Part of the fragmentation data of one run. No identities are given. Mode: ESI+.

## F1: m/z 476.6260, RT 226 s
dominant (over 33%): 89.0581, 124.0799, 133.0850, 155.0982, 177.1122
intermediate (8 to 33%): 80.0536, 87.0423, 102.0671, 146.0932, 168.1063, 199.1258, 221.1370, 265.1619
minor (up to 8%): 166.0871

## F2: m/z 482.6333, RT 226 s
dominant (over 33%): 89.0583, 133.0844, 177.1122
intermediate (8 to 33%): 80.0540, 87.0415, 102.0668, 124.0793, 146.0935, 155.0983, 166.0900, 199.1238, 221.1374, 243.1641
minor (up to 8%): 188.1076

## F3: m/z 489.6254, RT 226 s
dominant (over 33%): 89.0581, 133.0848, 166.0897, 177.1120, 221.1365
intermediate (8 to 33%): 80.0527, 87.0422, 124.0793, 144.0742, 188.1018, 199.1248, 210.1147, 232.1244, 254.1409

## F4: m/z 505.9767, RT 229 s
dominant (over 33%): 89.0583, 124.0809, 133.0848, 146.0934, 155.0985, 177.1120
intermediate (8 to 33%): 80.0536, 87.0433, 90.0627, 102.0666, 134.0891, 199.1241, 221.1391, 243.1476

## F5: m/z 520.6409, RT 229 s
dominant (over 33%): 89.0581, 102.0671, 133.0848, 177.1113, 503.2627
intermediate (8 to 33%): 80.0536, 87.0426, 99.0440, 124.0805, 155.0997, 188.0999, 199.1245, 221.1370, 243.1484

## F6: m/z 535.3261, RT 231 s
dominant (over 33%): 89.0575, 133.0844, 155.1001, 177.1111, 221.1409, 533.2571
intermediate (8 to 33%): 80.0545, 87.0421, 102.0667, 111.0714, 124.0793, 131.0690, 168.1076, 199.1235

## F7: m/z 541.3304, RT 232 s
dominant (over 33%): 89.0581, 133.0853, 177.1111, 199.1248, 215.1265
intermediate (8 to 33%): 102.0646, 124.0794, 131.0672, 146.0916, 168.1071, 188.1035, 221.1348, 523.3120, 524.3126

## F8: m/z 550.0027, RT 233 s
dominant (over 33%): 89.0578, 133.0850, 155.0990, 177.1115
intermediate (8 to 33%): 80.0535, 102.0676, 117.0889, 124.0810, 146.0937, 168.1077, 199.1236, 221.1405, 243.1480, 265.1676

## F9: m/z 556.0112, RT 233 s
dominant (over 33%): 89.0585, 133.0842, 177.1117, 215.1248
intermediate (8 to 33%): 87.0419, 102.0670, 117.0907, 124.0789, 144.0771, 155.0964, 199.1213, 210.1215, 221.1384, 232.1284

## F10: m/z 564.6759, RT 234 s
dominant (over 33%): 89.0580, 133.0841, 177.1119
intermediate (8 to 33%): 80.0520, 87.0429, 102.0666, 124.0806, 131.0667, 146.0922, 155.0981, 178.1120, 199.1228, 221.1407, 243.1508

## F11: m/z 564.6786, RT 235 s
dominant (over 33%): 89.0583, 133.0849, 155.0964, 177.1108
intermediate (8 to 33%): 87.0425, 102.0660, 124.0781, 168.1053, 175.0962, 188.1021, 199.1263, 221.1370, 235.7930, 265.1664

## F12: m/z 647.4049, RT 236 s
dominant (over 33%): 215.1271
intermediate (8 to 33%): 259.1533, 303.1800, 611.3638, 629.3700, 647.4031
minor (up to 8%): 89.0580, 125.0941, 133.0844, 216.1304, 260.1554, 304.1818, 347.2057, 612.3621

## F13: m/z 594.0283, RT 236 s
dominant (over 33%): 80.0538, 89.0583, 124.0804, 133.0849, 177.1112
intermediate (8 to 33%): 87.0420, 102.0678, 146.0920, 155.0950, 168.1092, 199.1207, 221.1373, 243.1530, 592.3415

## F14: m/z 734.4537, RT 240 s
dominant (over 33%): 215.1270, 734.4579
intermediate (8 to 33%): 133.0845, 216.1311, 259.1511, 303.1804, 717.4282
minor (up to 8%): 89.0578, 171.1002, 177.1119, 265.1672, 347.2093, 699.4161, 718.4220

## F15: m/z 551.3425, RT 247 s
dominant (over 33%): 199.1325
intermediate (8 to 33%): 89.0585, 133.0856, 200.1350, 243.1581, 331.2122, 548.3159, 549.3005
minor (up to 8%): 87.0420, 155.1043, 199.0875, 215.1240, 364.2209, 480.1637

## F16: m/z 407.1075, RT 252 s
dominant (over 33%): 106.0274, 124.0386
intermediate (8 to 33%): 107.0299, 407.1086
minor (up to 8%): 78.0321, 79.0353, 125.0410, 229.0598

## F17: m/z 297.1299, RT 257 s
dominant (over 33%): 297.1324
intermediate (8 to 33%): 95.0839, 295.1637
minor (up to 8%): 129.1019, 149.9867, 161.1413, 166.0550, 177.1218, 204.9343, 230.8694, 235.1243, 287.9264, 292.3444, 295.2258

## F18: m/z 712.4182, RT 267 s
dominant (over 33%): 712.4216
intermediate (8 to 33%): 89.0590, 143.1120, 221.1398, 255.1639, 318.9560, 351.2077, 354.1868, 386.0851, 594.3365, 613.2867, 652.5090, 673.8949, 709.3961

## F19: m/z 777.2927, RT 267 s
dominant (over 33%): 777.2911
intermediate (8 to 33%): 87.0445, 89.0572, 189.0371, 190.1285, 225.1137, 265.1734, 334.1878, 375.2166, 392.2057, 559.2598, 719.9125, 733.2615, 775.4490

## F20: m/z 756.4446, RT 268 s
dominant (over 33%): 756.4392
intermediate (8 to 33%): 155.0901, 188.1030, 193.0476, 233.1044, 249.1461, 266.1664, 359.0694, 429.1183, 452.2496, 493.7845, 579.1970, 648.3743, 696.0833

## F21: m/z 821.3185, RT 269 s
dominant (over 33%): 821.3229
intermediate (8 to 33%): 89.0562, 819.3813
minor (up to 8%): 133.0800, 269.1530, 403.0482, 417.2327, 425.9237, 430.1189, 546.1937, 677.1320, 723.8776, 818.3677, 818.4186

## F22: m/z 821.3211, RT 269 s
dominant (over 33%): 821.3235
intermediate (8 to 33%): 102.0675, 133.0848, 193.1312, 237.0755, 408.2800, 439.1222, 462.6549, 482.6819, 675.1669, 683.0209, 781.4091, 819.3707, 819.5151

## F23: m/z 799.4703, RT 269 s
dominant (over 33%): 799.4665
intermediate (8 to 33%): 87.0421, 102.0676, 241.0750, 385.0923, 386.0881, 419.2206, 429.1182, 681.3971, 696.4627, 797.4340
minor (up to 8%): 144.0765, 191.1237, 557.2861

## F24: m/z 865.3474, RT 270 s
dominant (over 33%): 865.3547
intermediate (8 to 33%): 129.0677, 167.0574, 171.1391, 177.1106, 375.8927, 429.1201, 430.1201, 494.3146, 517.3359, 588.3411, 604.7046, 749.4322, 861.3934

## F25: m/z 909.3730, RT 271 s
dominant (over 33%): 909.3696
intermediate (8 to 33%): 429.1133, 875.0994
minor (up to 8%): 129.0669, 155.0972, 212.1051, 213.0596, 499.2890, 531.1545, 531.2279, 699.3556, 743.7697, 902.4638, 907.4850

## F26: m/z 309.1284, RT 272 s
dominant (over 33%): 309.1303
intermediate (8 to 33%): 135.9708, 151.0693, 293.2149
minor (up to 8%): 98.1006, 111.0785, 152.9631, 159.0801, 169.0754, 183.0786, 228.7992, 261.0023, 291.8810, 307.1820

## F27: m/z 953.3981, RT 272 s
dominant (over 33%): 953.3988
intermediate (8 to 33%): 102.0661, 134.0849, 155.0680, 171.1367, 237.0785, 417.2346, 419.2690, 570.6657, 805.2938, 829.6146, 838.2999, 838.7477, 951.7221

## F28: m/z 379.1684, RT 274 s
dominant (over 33%): 319.1499, 379.1723
intermediate (8 to 33%): 105.0479, 177.1257, 178.1319, 237.1470, 321.1613, 363.2386
minor (up to 8%): 97.0978, 135.1126, 204.0134, 259.1365, 266.0122, 301.1647

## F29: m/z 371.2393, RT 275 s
dominant (over 33%): 371.2391
intermediate (8 to 33%): 121.0661, 133.1007, 149.0249, 159.1125, 177.1270, 237.1501, 276.2810, 297.1562, 297.9729, 361.8675, 369.1953
minor (up to 8%): 133.0822, 140.0651

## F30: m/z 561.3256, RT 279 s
dominant (over 33%): 561.3210
intermediate (8 to 33%): 102.0689, 146.0876, 183.1400, 475.1854, 508.9200, 525.2805
minor (up to 8%): 133.0830, 265.1481, 315.8393, 445.2918, 558.4342, 559.3814, 559.8243

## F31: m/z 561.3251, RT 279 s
dominant (over 33%): 561.3251
intermediate (8 to 33%): 117.0892, 183.1343, 199.1192, 559.4184
minor (up to 8%): 142.9123, 171.1411, 323.0824, 337.1970, 340.8881, 342.2478, 464.3603, 466.3629, 559.2184

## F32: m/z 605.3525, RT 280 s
dominant (over 33%): 605.3522
intermediate (8 to 33%): 102.0673, 169.1251, 183.1325, 221.1438, 301.8487, 603.3313
minor (up to 8%): 133.0883, 171.1377, 265.1399, 265.1641, 273.1833, 281.1552, 494.0269

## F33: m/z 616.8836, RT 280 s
dominant (over 33%): 133.0858, 229.9164, 243.9420, 245.9348, 269.9389, 287.9498, 331.9547, 393.9698, 415.9757, 455.9823, 475.9933, 477.9917, 540.0063, 558.0160

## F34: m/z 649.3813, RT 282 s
dominant (over 33%): 649.3749
intermediate (8 to 33%): 133.0842, 157.1061, 168.1084, 199.1678, 227.1426, 267.1577, 309.1910, 351.1402, 528.2690, 599.3047, 646.3390, 647.2634
minor (up to 8%): 140.1118

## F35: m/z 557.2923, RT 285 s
dominant (over 33%): 557.2966
intermediate (8 to 33%): 89.0586, 175.1364, 190.1196, 541.4044
minor (up to 8%): 107.0701, 131.0668, 197.9573, 233.1781, 267.1234, 392.0656, 392.2280, 460.2231, 528.2474

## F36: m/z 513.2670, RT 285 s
dominant (over 33%): 513.2652
intermediate (8 to 33%): 89.0574, 171.1407, 173.1087, 177.1200, 220.0213, 286.0692, 286.1303, 347.0099, 443.2106, 446.8070, 455.0135, 489.2219, 511.2542

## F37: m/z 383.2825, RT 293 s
dominant (over 33%): 171.1371
intermediate (8 to 33%): 172.1400, 365.2526

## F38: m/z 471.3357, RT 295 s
dominant (over 33%): 171.1368
intermediate (8 to 33%): 172.1400, 453.3053
minor (up to 8%): 89.0586, 133.0852, 454.3077, 471.3336

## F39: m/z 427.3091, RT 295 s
dominant (over 33%): 171.1367
intermediate (8 to 33%): 172.1394, 409.2779
minor (up to 8%): 89.0595, 133.0831, 410.2821

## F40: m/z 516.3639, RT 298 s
dominant (over 33%): 171.1369
intermediate (8 to 33%): 172.1399, 497.3306, 514.3576
minor (up to 8%): 89.0585, 133.0850, 498.3350

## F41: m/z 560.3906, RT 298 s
dominant (over 33%): 171.1370, 558.3848
intermediate (8 to 33%): 172.1409, 541.3578
minor (up to 8%): 89.0589, 133.0845, 177.1101, 542.3619, 560.3920

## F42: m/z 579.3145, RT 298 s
dominant (over 33%): 577.3190, 579.3130
intermediate (8 to 33%): 171.1371, 576.3226
minor (up to 8%): 141.1617, 147.1168, 312.1714, 367.1098, 392.6988, 401.2885, 482.6842, 483.2875, 547.9971, 577.2648

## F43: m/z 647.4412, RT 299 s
dominant (over 33%): 171.1370
intermediate (8 to 33%): 172.1410, 629.4125, 647.4415
minor (up to 8%): 89.0585, 133.0848, 177.1126, 507.2763, 630.4095

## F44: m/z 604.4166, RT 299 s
dominant (over 33%): 171.1371, 602.4111
intermediate (8 to 33%): 172.1406, 585.3843
minor (up to 8%): 89.0582, 133.0846, 177.1114, 463.2503, 586.3864, 604.4168

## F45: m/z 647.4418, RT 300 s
dominant (over 33%): 171.1370
intermediate (8 to 33%): 133.0844, 172.1400, 629.4106, 647.4399
minor (up to 8%): 89.0579, 177.1103, 630.4131

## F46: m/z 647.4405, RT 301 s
dominant (over 33%): 171.1369
intermediate (8 to 33%): 89.0585, 172.1405, 629.4109, 647.4409
minor (up to 8%): 133.0852, 177.1113, 630.4155

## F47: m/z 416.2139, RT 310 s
dominant (over 33%): 119.0843
intermediate (8 to 33%): 135.0791
minor (up to 8%): 83.0502, 120.0888, 133.0637, 136.0829, 281.1369

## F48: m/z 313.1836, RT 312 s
dominant (over 33%): 85.0979, 91.0533, 101.0606, 105.0730, 107.0490, 113.1213, 114.0493, 159.0109, 217.0574, 217.1855, 263.0868, 288.7928, 295.1995, 296.2342

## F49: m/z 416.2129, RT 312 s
dominant (over 33%): 119.0840
intermediate (8 to 33%): 120.0877, 135.0806
minor (up to 8%): 107.0825, 108.0883, 121.1039, 217.9860, 221.1479, 282.1345, 309.1956, 355.6636, 356.2661, 357.2765, 412.1931

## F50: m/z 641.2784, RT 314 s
dominant (over 33%): 641.2787
intermediate (8 to 33%): 171.1154, 178.1196, 199.1477, 257.1900, 259.1685, 323.2587, 461.2215, 521.2308, 579.2863, 581.2529, 639.2963
minor (up to 8%): 313.1365, 638.3371

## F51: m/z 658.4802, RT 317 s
dominant (over 33%): 117.0884, 175.1322, 233.1721
intermediate (8 to 33%): 115.0747, 118.0917, 133.0855, 185.1533, 212.1371, 334.1958, 335.1685, 349.2634, 422.2128, 617.3041, 655.3173

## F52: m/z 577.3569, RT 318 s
dominant (over 33%): 577.3566
intermediate (8 to 33%): 89.0587, 121.0988, 163.1455, 169.1942, 186.0281, 263.1581, 265.1267, 331.2939, 405.2617, 574.3721, 574.5782
minor (up to 8%): 210.1065, 223.1259

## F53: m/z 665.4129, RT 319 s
dominant (over 33%): 357.1459, 663.4235, 665.4090
intermediate (8 to 33%): 75.9561, 146.0985, 148.0874, 335.1601, 336.1803, 337.1749, 353.1847, 358.1469, 572.0143, 647.3377, 662.4328

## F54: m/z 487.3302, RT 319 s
dominant (over 33%): 487.3296
intermediate (8 to 33%): 133.1008, 173.0665, 173.1280, 175.1456, 247.1693, 351.2124, 365.1432, 367.1159, 383.1441, 408.1532, 421.1398, 426.1362, 444.1241

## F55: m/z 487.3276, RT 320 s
dominant (over 33%): 107.0834, 187.1462, 235.1658, 293.1478, 293.2052, 353.2431, 367.0991, 383.0906, 421.1355, 426.1375, 437.1823, 442.1996, 449.1513, 485.3034

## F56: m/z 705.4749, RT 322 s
dominant (over 33%): 357.2783
intermediate (8 to 33%): 358.2804, 371.1639
minor (up to 8%): 133.0881, 135.1152, 207.1381, 221.1497, 261.1889, 339.2654, 359.2864, 375.2849, 376.2899, 415.2867, 703.4083

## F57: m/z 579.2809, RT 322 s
dominant (over 33%): 579.2808
intermediate (8 to 33%): 103.0380, 117.0922, 119.0846, 133.0814, 149.0994, 188.1064, 218.1006, 227.2094, 343.2021, 499.2885, 503.2486, 519.2651, 577.3635

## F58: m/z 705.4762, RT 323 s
dominant (over 33%): 357.2802
intermediate (8 to 33%): 355.2604, 358.2828, 373.2729
minor (up to 8%): 122.1031, 135.1165, 175.1466, 195.1357, 213.1613, 215.1780, 339.2672, 340.2713, 359.2846, 375.2857

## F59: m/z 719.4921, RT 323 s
dominant (over 33%): 357.2771
intermediate (8 to 33%): 195.1398, 215.1783, 355.2628, 358.2809, 373.2720, 375.2915, 410.3213
minor (up to 8%): 149.1285, 173.1253, 275.1955, 339.2631, 359.2871, 374.2827

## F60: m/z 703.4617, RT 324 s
dominant (over 33%): 337.2496, 355.2628, 357.2783, 373.2747
intermediate (8 to 33%): 215.1829, 225.1655, 227.2021, 269.2120, 319.2395, 356.2668, 357.1497, 371.1613, 372.1649, 643.3329

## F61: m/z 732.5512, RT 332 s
dominant (over 33%): 117.0703, 117.0881, 732.5558
intermediate (8 to 33%): 171.1123, 199.1731, 211.1382, 214.1790, 326.2191, 371.2228, 429.2670, 481.7960, 580.6776, 683.4678, 715.5635

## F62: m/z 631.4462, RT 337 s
dominant (over 33%): 199.1685
intermediate (8 to 33%): 200.1720, 613.4182, 631.4463
minor (up to 8%): 89.0583, 133.0846, 614.4177

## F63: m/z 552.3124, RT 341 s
dominant (over 33%): 133.0849, 473.3452, 512.3210, 512.8254
intermediate (8 to 33%): 89.0585, 177.1105, 199.1689, 228.2007, 453.5093, 501.3341, 501.8309, 509.8516, 510.3490, 513.3333

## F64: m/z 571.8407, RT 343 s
dominant (over 33%): 89.0572, 531.8646, 534.3401
intermediate (8 to 33%): 133.0831, 166.0838, 177.1158, 199.1708, 227.2014, 495.3900, 520.8820, 523.3478, 532.3608, 532.8675, 534.8527

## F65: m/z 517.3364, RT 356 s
dominant (over 33%): 517.3354
intermediate (8 to 33%): 261.2197, 381.2559, 454.1733, 457.2994, 468.2961
minor (up to 8%): 133.0822, 275.1918, 282.1756, 458.0950, 466.3239, 466.8210, 479.3159, 515.3118

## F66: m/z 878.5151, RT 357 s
dominant (over 33%): 781.5294, 782.5342
minor (up to 8%): 279.2102, 763.5131, 777.5829, 778.5728, 783.5382, 803.5648

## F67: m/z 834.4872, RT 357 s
dominant (over 33%): 737.5038
intermediate (8 to 33%): 738.5062, 739.5148
minor (up to 8%): 89.0577, 133.0865, 279.2124, 339.2310, 395.2667, 733.5634, 759.3982, 759.5482

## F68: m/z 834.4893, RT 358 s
dominant (over 33%): 737.5063, 738.5054
intermediate (8 to 33%): 279.2074, 739.5155
minor (up to 8%): 95.0854, 198.1382, 265.1660, 339.2319, 351.2254, 719.5067, 733.5490, 740.5179, 759.5465, 779.3849

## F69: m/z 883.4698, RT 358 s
dominant (over 33%): 782.5301, 883.4682
intermediate (8 to 33%): 781.5366, 783.5347, 803.5699
minor (up to 8%): 89.0578, 133.0844, 156.0994, 523.2906, 763.5201, 782.4806, 804.5698, 879.5236, 881.5601

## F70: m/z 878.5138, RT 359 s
dominant (over 33%): 781.5291, 782.5362
intermediate (8 to 33%): 783.5341
minor (up to 8%): 87.0409, 89.0580, 133.0891, 173.1283, 763.5193, 777.5688, 781.4066, 784.5460, 797.4852, 803.5827, 876.5472

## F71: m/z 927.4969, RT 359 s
dominant (over 33%): 826.5563, 925.4478, 927.4962
intermediate (8 to 33%): 807.5476, 825.5530, 827.5643, 828.5638, 847.5909, 865.4292, 867.3860
minor (up to 8%): 181.1008, 805.4160, 848.6214, 923.5469

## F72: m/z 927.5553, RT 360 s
dominant (over 33%): 826.5618, 847.5909, 925.4474
intermediate (8 to 33%): 89.0579, 133.0836, 175.0971, 687.3839, 825.5582, 827.5684, 848.6244, 865.4242, 866.4189, 867.3909, 867.4368

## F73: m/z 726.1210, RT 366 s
dominant (over 33%): 89.0555, 133.0832, 177.1107, 724.1302, 724.4533, 726.1119
intermediate (8 to 33%): 85.0993, 144.0758, 168.1063, 188.0976, 291.2290, 451.2314, 633.4443, 722.9752

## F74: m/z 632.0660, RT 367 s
dominant (over 33%): 89.0584, 133.0850, 177.1120
intermediate (8 to 33%): 85.1007, 87.0427, 117.0892, 121.0631, 124.0798, 146.0932, 221.1377, 227.2003, 247.2049, 291.2306, 629.3834

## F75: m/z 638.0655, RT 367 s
dominant (over 33%): 89.0580, 121.0632, 133.0849, 177.1104, 638.0571
intermediate (8 to 33%): 80.0528, 85.0999, 87.0425, 165.0899, 210.1210, 221.1362, 247.2055, 451.2271, 636.0699

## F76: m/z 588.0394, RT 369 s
dominant (over 33%): 89.0584, 133.0845, 177.1114
intermediate (8 to 33%): 85.0996, 87.0424, 102.0673, 121.0635, 124.0796, 146.0930, 155.0984, 165.0898, 221.1374, 247.2044, 585.3533

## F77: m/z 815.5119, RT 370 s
dominant (over 33%): 133.0851, 177.1106, 813.0115, 813.5144
intermediate (8 to 33%): 87.0426, 89.0588, 175.0939, 199.1263, 221.1393, 227.2001, 247.2053, 265.1660, 291.2312, 811.5387

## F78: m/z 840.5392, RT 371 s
dominant (over 33%): 840.5392
minor (up to 8%): 227.2009, 228.2027, 229.2083, 639.3540, 836.5859, 837.5022, 838.0061, 838.5072

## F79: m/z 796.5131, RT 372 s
dominant (over 33%): 796.5129
minor (up to 8%): 89.0581, 133.0848, 227.1992, 228.2029, 595.3290, 792.5615, 793.4777, 793.9805, 794.4813

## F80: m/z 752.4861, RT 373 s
dominant (over 33%): 752.4867
minor (up to 8%): 133.0845, 227.2005, 228.2045, 551.3060

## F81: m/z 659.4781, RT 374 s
dominant (over 33%): 227.1997
intermediate (8 to 33%): 228.2032, 641.4481, 659.4776
minor (up to 8%): 89.0584, 133.0843, 177.1104, 463.2514, 642.4497

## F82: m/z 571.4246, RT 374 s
dominant (over 33%): 227.2001
intermediate (8 to 33%): 228.2034, 553.3951
minor (up to 8%): 89.0585, 133.0847, 177.1106, 554.3983, 571.4241

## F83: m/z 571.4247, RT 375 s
dominant (over 33%): 227.1999
intermediate (8 to 33%): 228.2030, 553.3948
minor (up to 8%): 89.0588, 133.0848, 177.1117, 554.3980, 571.4245

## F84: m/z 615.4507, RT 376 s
dominant (over 33%): 227.2000
intermediate (8 to 33%): 228.2034, 597.4216, 615.4495
minor (up to 8%): 89.0584, 133.0849, 553.3934, 598.4253

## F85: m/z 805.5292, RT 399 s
dominant (over 33%): 805.5322
minor (up to 8%): 89.0588, 131.0840, 133.0851, 171.1161, 197.1365, 307.2631, 309.2609, 369.2805, 631.3353, 749.4120, 801.5801, 802.5677, 804.0090

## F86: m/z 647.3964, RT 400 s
dominant (over 33%): 647.3980
intermediate (8 to 33%): 227.1974, 255.2299, 645.4189
minor (up to 8%): 133.0851, 163.1447, 283.2598, 285.2604, 307.2638, 325.2709, 585.3654, 586.3676, 644.4073, 644.4539

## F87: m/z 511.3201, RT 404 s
dominant (over 33%): 255.2315, 511.3185
intermediate (8 to 33%): 89.0587, 133.0851, 227.2000, 256.2331
minor (up to 8%): 177.1104, 210.1183, 211.2030, 221.1384, 276.1565, 500.3252, 509.3073, 509.3405

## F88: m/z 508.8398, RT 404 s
dominant (over 33%): 255.2316
intermediate (8 to 33%): 89.0573, 227.1999, 256.2345
minor (up to 8%): 133.0823, 144.0760, 211.1919, 337.7368, 387.2527, 447.2616, 500.3296, 507.2554, 507.2926, 508.8325

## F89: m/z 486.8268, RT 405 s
dominant (over 33%): 255.2304
intermediate (8 to 33%): 89.0592, 133.0848, 256.2336
minor (up to 8%): 83.0844, 85.0994, 144.0789, 177.1087, 211.2041, 257.2351, 478.3096, 478.8126, 485.2649, 485.3103

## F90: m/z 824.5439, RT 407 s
dominant (over 33%): 824.5439
minor (up to 8%): 255.2309, 256.2335, 595.3292, 820.5859

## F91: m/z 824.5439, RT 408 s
dominant (over 33%): 824.5449
minor (up to 8%): 255.2314, 256.2334, 595.3311, 820.5918

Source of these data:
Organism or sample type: Homo sapiens
Acquired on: maXis
Study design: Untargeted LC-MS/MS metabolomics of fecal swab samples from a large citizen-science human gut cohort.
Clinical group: unhealthy (not otherwise specified)
Material: feces
Extract: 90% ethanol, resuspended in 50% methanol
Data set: AmericanGut3K dataset
Tags: Fecal
Accession: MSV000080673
